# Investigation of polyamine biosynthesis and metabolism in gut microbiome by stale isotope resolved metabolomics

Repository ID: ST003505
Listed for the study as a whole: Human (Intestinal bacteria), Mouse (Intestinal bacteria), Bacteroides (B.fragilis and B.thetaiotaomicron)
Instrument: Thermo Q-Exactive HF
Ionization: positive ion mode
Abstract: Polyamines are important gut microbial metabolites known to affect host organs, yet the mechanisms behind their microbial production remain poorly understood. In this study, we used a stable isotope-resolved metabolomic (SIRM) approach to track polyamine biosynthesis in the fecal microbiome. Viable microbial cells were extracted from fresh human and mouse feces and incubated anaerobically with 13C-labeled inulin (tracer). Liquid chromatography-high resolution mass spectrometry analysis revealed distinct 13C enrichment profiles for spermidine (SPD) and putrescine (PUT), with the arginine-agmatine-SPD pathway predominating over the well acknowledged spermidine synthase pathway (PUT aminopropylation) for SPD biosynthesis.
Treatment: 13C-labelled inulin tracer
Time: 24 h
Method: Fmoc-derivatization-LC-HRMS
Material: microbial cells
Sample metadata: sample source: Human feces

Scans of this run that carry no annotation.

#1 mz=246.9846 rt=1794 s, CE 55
56.286 92 / 62.637 87 / 100.370 95 / 235.686 85 / 241.968 100

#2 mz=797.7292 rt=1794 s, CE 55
77.058 91 / 97.911 89 / 127.028 75 / 135.891 100 / 166.185 82 / 311.041 87 / 604.421 99

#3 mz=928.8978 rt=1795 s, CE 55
139.965 88 / 358.065 88 / 733.045 96 / 852.766 100

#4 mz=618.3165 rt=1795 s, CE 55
51.039 76 / 53.942 75 / 219.171 100 / 489.035 95

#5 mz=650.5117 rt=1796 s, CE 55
85.985 72 / 323.705 83 / 506.951 82 / 524.592 96 / 557.244 100

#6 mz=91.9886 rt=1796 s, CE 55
50.733 71 / 51.886 77 / 76.128 100 / 83.651 88

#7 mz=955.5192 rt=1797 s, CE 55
120.023 88 / 167.172 100 / 235.012 92 / 270.978 90 / 839.402 98

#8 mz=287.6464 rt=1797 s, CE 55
54.644 76 / 74.350 76 / 99.610 80 / 181.700 92 / 187.809 84 / 253.444 100

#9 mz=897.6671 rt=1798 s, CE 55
165.958 91 / 216.928 93 / 230.764 100 / 253.121 93 / 450.659 93

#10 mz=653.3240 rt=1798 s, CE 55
60.954 84 / 86.952 78 / 88.094 78 / 211.056 91 / 221.804 79 / 344.112 80 / 363.789 79 / 371.006 100 / 448.870 97 / 546.316 94 / 563.319 89

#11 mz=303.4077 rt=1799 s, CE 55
65.330 75 / 69.583 84 / 104.779 81 / 114.909 99 / 126.290 89 / 127.167 100 / 146.296 88 / 186.683 92 / 232.540 98

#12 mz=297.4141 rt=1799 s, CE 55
57.923 91 / 63.973 83 / 86.909 89 / 166.884 96 / 178.079 100

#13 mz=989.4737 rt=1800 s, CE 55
198.109 81 / 314.855 95 / 561.018 94 / 771.706 90 / 845.458 100

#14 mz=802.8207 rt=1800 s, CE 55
57.010 68 / 60.041 79 / 62.175 69 / 65.718 75 / 76.696 88 / 80.678 100 / 94.796 93 / 101.583 93 / 228.968 93 / 401.593 97

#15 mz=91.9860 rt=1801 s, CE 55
54.149 90 / 65.207 100 / 74.191 93

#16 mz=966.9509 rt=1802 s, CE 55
408.826 81 / 551.549 92 / 558.481 93 / 613.476 92 / 865.050 100 / 914.514 96

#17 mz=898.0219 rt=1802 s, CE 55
170.865 96 / 236.757 79 / 239.053 79 / 477.760 98 / 654.811 88 / 768.841 100

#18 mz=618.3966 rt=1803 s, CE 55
68.886 74 / 74.959 71 / 238.995 95 / 317.145 82 / 327.826 100 / 365.706 90

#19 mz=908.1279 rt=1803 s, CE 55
91.046 94 / 96.131 100 / 209.029 95 / 235.034 98 / 325.063 86

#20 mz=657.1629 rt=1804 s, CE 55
70.078 87 / 160.942 92 / 203.241 78 / 262.142 100 / 598.267 95

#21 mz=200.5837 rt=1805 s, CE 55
54.277 84 / 58.110 96 / 81.237 88 / 103.365 100 / 120.634 99 / 147.757 94

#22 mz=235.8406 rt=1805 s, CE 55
51.447 76 / 52.227 72 / 55.072 85 / 58.485 80 / 60.613 87 / 60.902 84 / 67.723 89 / 70.154 84 / 88.188 84 / 88.785 100 / 108.458 89 / 111.511 82

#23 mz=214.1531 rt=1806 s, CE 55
52.804 90 / 56.984 88 / 61.638 80 / 70.739 81 / 75.477 76 / 91.989 78 / 96.820 85 / 158.164 100

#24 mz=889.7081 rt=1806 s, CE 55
103.909 96 / 118.866 86 / 143.927 90 / 323.236 100

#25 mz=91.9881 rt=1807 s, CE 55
56.068 77 / 86.887 100

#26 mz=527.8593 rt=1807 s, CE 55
65.027 81 / 138.017 96 / 173.035 83 / 202.152 100 / 361.138 97 / 361.843 89

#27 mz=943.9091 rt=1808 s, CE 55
138.159 92 / 262.019 88 / 348.819 98 / 350.047 91 / 402.494 96 / 470.240 94 / 572.722 100 / 643.507 100

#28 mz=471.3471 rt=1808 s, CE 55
50.550 61 / 51.543 63 / 52.112 69 / 53.040 79 / 58.674 68 / 69.132 100 / 83.435 89 / 89.828 74 / 148.099 82 / 153.235 83 / 262.484 78 / 408.404 85

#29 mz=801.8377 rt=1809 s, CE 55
60.042 68 / 68.893 79 / 69.963 63 / 70.038 76 / 421.503 86 / 454.558 100 / 542.819 94 / 599.535 88 / 710.391 82

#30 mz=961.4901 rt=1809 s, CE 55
107.082 85 / 264.172 100 / 409.495 89 / 449.683 92 / 468.334 87 / 611.276 87
